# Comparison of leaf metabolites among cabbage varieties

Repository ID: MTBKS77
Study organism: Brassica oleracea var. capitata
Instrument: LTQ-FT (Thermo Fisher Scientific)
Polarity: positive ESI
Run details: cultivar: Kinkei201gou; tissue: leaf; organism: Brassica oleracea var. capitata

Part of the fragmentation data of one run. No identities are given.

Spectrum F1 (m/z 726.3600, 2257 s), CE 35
312.160 10
315.292 15
333.120 80
391.328 17
411.202 15
440.775 11
444.196 21
463.320 10
469.510 20
523.497 13
564.411 17
595.536 63
596.426 100
597.315 16
609.326 18
612.505 16
613.521 85
614.313 48
627.235 96
628.558 35
630.952 20
635.316 15
648.400 19
680.052 13
689.431 25
707.456 67
708.443 92
714.638 31

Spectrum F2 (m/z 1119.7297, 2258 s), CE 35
665.896 32
689.122 18
957.587 28
1073.670 27
1092.001 45
1102.057 100

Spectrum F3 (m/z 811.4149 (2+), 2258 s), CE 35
666.083 12
680.097 49
680.944 8
722.713 13
728.127 4
736.614 100
737.384 13
787.918 10
788.610 13
793.190 5
801.717 6
1065.477 6
1164.557 17
1165.555 11
1221.564 7
1222.600 4

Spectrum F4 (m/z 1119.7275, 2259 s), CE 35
356.004 100
538.559 26
609.128 45
830.362 21
873.558 30
920.562 18
928.859 38
957.489 85
969.738 43
1005.228 18
1008.396 16
1039.866 26
1043.177 71
1061.724 34
1075.979 21
1091.811 96

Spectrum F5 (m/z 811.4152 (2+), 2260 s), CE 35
439.182 5
666.109 17
679.876 49
680.545 49
722.634 21
727.732 5
736.406 100
737.048 86
788.175 29
789.045 8
793.107 10
793.964 10
801.764 9
994.458 6
1065.514 10
1066.503 8
1164.529 31
1165.578 16
1166.595 4
1221.649 11
1222.601 6

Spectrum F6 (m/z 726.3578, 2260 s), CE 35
223.163 6
315.031 9
334.202 8
371.419 12
387.217 11
450.786 7
465.174 13
469.437 24
470.040 11
470.944 8
485.266 14
515.616 10
552.409 9
570.608 16
584.610 12
596.589 39
609.427 38
613.399 100
614.238 15
627.487 77
628.464 18
638.075 18
666.625 6
685.653 8
690.347 8
703.586 14
707.469 58
708.547 23

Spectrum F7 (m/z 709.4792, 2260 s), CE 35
596.896 20
597.502 100
691.507 5

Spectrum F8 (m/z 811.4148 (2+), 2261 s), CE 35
666.125 10
679.774 19
680.466 32
722.605 10
736.588 100
737.430 18
788.141 16
788.997 4
793.186 7
794.034 4
801.714 5
1065.502 7
1066.533 4
1164.561 13
1165.555 10
1221.555 6
1222.643 4

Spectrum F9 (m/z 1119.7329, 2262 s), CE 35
335.088 42
448.272 39
528.345 46
536.351 24
565.072 39
577.226 51
584.546 39
620.701 43
780.674 49
818.484 63
821.613 15
877.298 47
963.938 100
1008.828 41
1021.558 33
1060.025 49
1091.741 29
1101.652 52

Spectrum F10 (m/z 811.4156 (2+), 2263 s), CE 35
308.196 5
666.154 19
680.124 73
680.999 16
722.698 16
723.527 4
727.733 6
728.398 4
736.352 78
737.009 100
787.943 16
788.621 20
793.257 9
794.026 6
801.774 7
994.476 6
1065.452 10
1066.560 7
1164.524 24
1165.594 18
1166.709 4
1221.594 9
1222.623 7

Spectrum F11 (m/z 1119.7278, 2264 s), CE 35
481.439 10
578.344 46
588.403 26
591.735 35
649.288 18
665.110 7
702.957 6
762.206 22
811.246 39
837.391 26
838.760 9
870.814 34
909.570 6
957.388 17
986.703 5
1069.603 22
1074.206 100
1075.832 12
1091.169 11
1101.788 13

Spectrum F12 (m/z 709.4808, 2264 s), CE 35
596.493 10
597.470 100

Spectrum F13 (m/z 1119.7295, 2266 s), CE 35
763.507 32
796.115 100
830.584 15
841.409 22
851.950 46
877.884 15
911.005 87
963.050 53
1004.458 35
1075.549 50
1083.451 53
1089.871 23

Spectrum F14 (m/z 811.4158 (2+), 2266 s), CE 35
666.098 11
666.739 5
679.799 23
680.447 56
722.694 20
723.513 6
728.109 7
736.323 49
737.019 100
738.039 6
788.241 25
789.040 11
793.193 6
794.135 9
802.254 5
1065.649 8
1066.543 7
1164.579 16
1165.517 17
1166.743 5
1221.607 7
1222.621 7

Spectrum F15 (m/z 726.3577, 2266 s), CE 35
220.086 8
315.091 6
317.375 12
333.048 34
335.033 10
372.325 11
413.154 8
465.387 13
468.262 9
475.430 16
487.462 21
526.963 6
563.760 9
585.413 18
596.333 31
609.291 12
611.465 9
613.420 100
614.671 23
627.430 70
628.452 13
635.463 7
673.341 8
679.669 14
685.457 15
694.549 19
707.444 25
708.611 43

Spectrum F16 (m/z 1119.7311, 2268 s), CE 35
669.568 16
829.889 60
863.557 33
957.520 32
1008.796 24
1087.226 28
1091.614 58
1101.790 25
1103.294 100

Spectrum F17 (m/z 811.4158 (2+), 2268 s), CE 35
666.078 12
679.810 25
680.578 31
722.673 12
728.284 4
736.619 100
737.561 15
788.161 17
793.194 8
793.879 5
801.679 5
1065.529 7
1164.556 14
1165.560 10
1166.549 4
1221.631 6
1222.600 5

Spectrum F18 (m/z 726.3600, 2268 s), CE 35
281.303 11
317.320 12
333.129 33
359.071 10
371.197 30
412.233 10
466.192 12
469.748 15
487.587 15
491.322 8
503.110 10
560.309 9
596.429 100
609.291 14
613.544 98
614.582 27
626.720 26
627.544 89
628.697 31
630.699 13
648.765 17
652.017 13
679.373 11
689.615 9
696.148 12
702.986 11
707.636 99
708.490 46

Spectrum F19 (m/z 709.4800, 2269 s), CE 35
596.715 14
597.595 100

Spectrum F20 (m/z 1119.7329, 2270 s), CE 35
487.230 10
547.618 19
606.498 21
666.309 19
794.486 25
828.094 24
890.454 19
939.717 22
957.641 12
984.607 100
994.479 28
1005.752 37
1075.808 36
1101.460 32

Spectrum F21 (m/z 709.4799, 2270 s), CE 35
596.656 12
597.591 100

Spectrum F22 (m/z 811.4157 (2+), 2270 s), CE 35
666.067 11
679.802 22
680.531 33
722.702 13
736.622 100
737.456 21
788.161 16
789.019 7
793.639 7
801.687 5
1065.481 6
1066.507 6
1164.557 14
1165.547 12
1221.651 6
1222.576 4

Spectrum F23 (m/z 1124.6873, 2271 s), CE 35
994.613 5
995.648 7
1065.662 71
1066.669 100
1105.654 16
1106.682 26

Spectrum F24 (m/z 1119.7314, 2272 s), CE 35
417.344 23
606.536 16
611.014 25
665.395 71
777.348 17
895.912 44
957.436 6
990.331 9
995.628 11
1001.449 61
1006.502 9
1045.067 44
1061.991 17
1073.799 20
1091.624 63
1101.506 100

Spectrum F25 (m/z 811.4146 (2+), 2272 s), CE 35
666.092 10
680.140 51
680.975 11
722.749 11
736.683 100
737.535 17
788.195 20
789.050 5
793.244 7
794.110 4
801.710 6
1065.457 6
1066.511 6
1164.571 15
1165.599 11
1221.486 5
1222.519 5

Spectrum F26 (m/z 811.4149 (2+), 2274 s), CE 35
666.202 11
680.146 54
680.969 14
722.690 12
727.978 5
736.645 100
737.496 27
787.744 7
788.463 16
793.188 8
794.107 7
801.755 5
1065.544 5
1066.499 5
1164.554 13
1165.544 17
1221.640 7
1222.674 7

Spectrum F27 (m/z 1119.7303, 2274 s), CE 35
461.113 77
632.315 37
633.613 90
680.536 37
717.868 43
732.437 36
775.995 100
777.318 36
791.071 35
799.633 48
809.700 27
813.789 20
877.919 51
894.686 44
957.593 26
991.183 43
996.260 75
1000.284 24
1042.901 17
1075.850 24
1091.851 25
1101.911 81

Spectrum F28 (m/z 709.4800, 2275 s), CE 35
597.563 100
691.507 4

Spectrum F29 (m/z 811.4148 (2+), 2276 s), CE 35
666.157 11
680.166 51
680.959 11
722.702 14
727.687 5
736.674 100
737.485 29
788.259 16
788.996 9
793.622 11
1065.437 6
1066.506 7
1164.567 12
1165.567 14
1166.550 6
1221.568 5
1222.609 5

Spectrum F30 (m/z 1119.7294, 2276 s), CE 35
667.446 23
700.363 23
763.162 23
782.526 66
837.438 78
877.524 72
957.248 27
1021.195 61
1079.594 60
1092.374 100
1092.975 57

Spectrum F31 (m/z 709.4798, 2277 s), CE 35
596.987 40
597.614 100
611.388 5
691.382 5

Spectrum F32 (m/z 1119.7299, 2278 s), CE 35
530.111 45
619.040 27
632.531 100
634.584 33
765.873 64
791.345 14
817.105 38
828.445 59
830.113 30
838.015 50
911.008 15
991.730 56
1075.641 66
1091.445 94
1101.468 21

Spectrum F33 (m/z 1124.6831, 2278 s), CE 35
994.573 7
995.591 7
1038.616 4
1065.689 87
1066.651 100
1096.694 4
1105.685 18
1106.676 25

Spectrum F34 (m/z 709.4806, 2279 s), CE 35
596.585 8
597.492 100

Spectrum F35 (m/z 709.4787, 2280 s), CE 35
596.486 13
597.478 100
691.398 5

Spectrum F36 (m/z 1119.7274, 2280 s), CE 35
453.088 4
479.293 8
595.455 12
720.315 16
763.306 15
777.508 20
829.365 30
910.712 6
939.359 12
990.135 100
1008.803 14
1024.790 21
1069.479 19
1091.834 10
1101.632 22

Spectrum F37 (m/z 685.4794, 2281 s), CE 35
273.013 4
317.294 50
342.250 17
347.225 6
356.036 8
379.375 8
403.383 6
413.383 9
415.055 7
473.097 10
483.391 17
487.323 7
523.746 9
527.533 8
540.405 7
555.280 14
573.347 100
587.540 40
605.497 18
615.435 17
650.665 4
667.224 17

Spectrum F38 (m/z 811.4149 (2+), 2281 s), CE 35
666.149 14
679.806 20
680.544 30
722.656 12
728.122 4
736.703 100
737.510 19
787.792 6
788.582 14
793.466 11
994.455 5
1065.526 6
1066.486 6
1164.577 14
1165.562 13
1166.559 6
1221.554 6
1222.619 6

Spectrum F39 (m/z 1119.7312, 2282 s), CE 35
504.921 44
520.255 49
583.137 52
596.597 17
632.737 99
795.108 96
829.977 76
957.312 64
962.800 30
1061.646 100
1092.358 61

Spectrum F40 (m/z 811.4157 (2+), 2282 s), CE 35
666.204 17
679.833 27
680.557 36
722.634 13
727.946 6
736.573 100
737.465 19
788.131 18
788.982 4
792.815 4
793.486 5
801.721 5
994.463 5
1065.518 7
1066.517 6
1164.539 17
1165.534 11
1166.564 5
1221.632 5
1222.611 6

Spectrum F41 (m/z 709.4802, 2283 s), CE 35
597.463 100

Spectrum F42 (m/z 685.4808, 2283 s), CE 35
301.093 7
317.284 19
319.321 4
367.150 8
389.037 5
403.046 4
406.954 14
423.398 16
428.859 6
433.174 6
447.149 8
473.277 9
475.433 8
485.678 5
495.296 12
531.338 15
546.519 6
573.364 100
587.390 72
605.483 11
643.278 8
653.107 13
667.168 34
668.262 8

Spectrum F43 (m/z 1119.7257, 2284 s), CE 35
475.451 34
631.434 11
632.626 65
725.266 8
763.775 46
841.075 13
849.294 28
893.075 22
896.864 11
944.667 50
990.327 62
1006.767 19
1008.802 27
1073.369 29
1074.084 49
1087.689 16
1093.228 100
1101.245 17

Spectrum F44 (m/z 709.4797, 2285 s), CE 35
597.418 100
611.257 5

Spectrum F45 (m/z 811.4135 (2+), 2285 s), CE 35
666.082 12
679.808 24
680.502 29
722.452 9
723.150 7
736.605 100
737.418 16
788.101 20
788.937 4
793.247 6
801.743 6
1065.508 7
1164.538 14
1165.592 10
1221.563 5
1222.558 4

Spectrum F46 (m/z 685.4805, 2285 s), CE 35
195.098 9
261.227 8
284.189 9
340.303 6
365.674 9
405.225 10
407.019 4
429.441 16
430.193 7
431.334 13
461.145 5
501.476 4
573.155 100
573.784 33
587.374 45
602.076 8
628.386 15
652.690 6
667.337 23

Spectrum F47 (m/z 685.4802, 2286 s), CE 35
230.194 5
243.204 4
261.271 16
371.422 4
456.217 4
513.289 8
539.350 7
570.877 7
573.433 100
587.274 23
587.956 8
627.252 4
637.468 4
667.230 41

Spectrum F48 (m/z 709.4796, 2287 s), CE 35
596.678 14
597.500 100
691.379 5

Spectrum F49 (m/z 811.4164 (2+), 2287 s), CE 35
666.188 13
680.202 50
681.047 8
722.714 14
736.685 100
737.465 27
788.191 18
789.006 5
793.242 7
794.066 5
801.713 5
1065.510 7
1066.476 4
1164.586 10
1165.631 14
1221.708 4
1222.583 4

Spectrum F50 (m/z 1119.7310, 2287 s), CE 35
421.242 100
429.250 39
456.229 22
830.325 20
843.539 23
938.896 54
957.405 42
962.622 56
1008.658 15
1009.916 25
1020.370 25
1060.988 61
1077.990 100
1091.840 56

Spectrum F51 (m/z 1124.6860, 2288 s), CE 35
994.643 8
995.663 6
1038.689 4
1065.669 100
1066.664 82
1105.664 21
1106.674 24
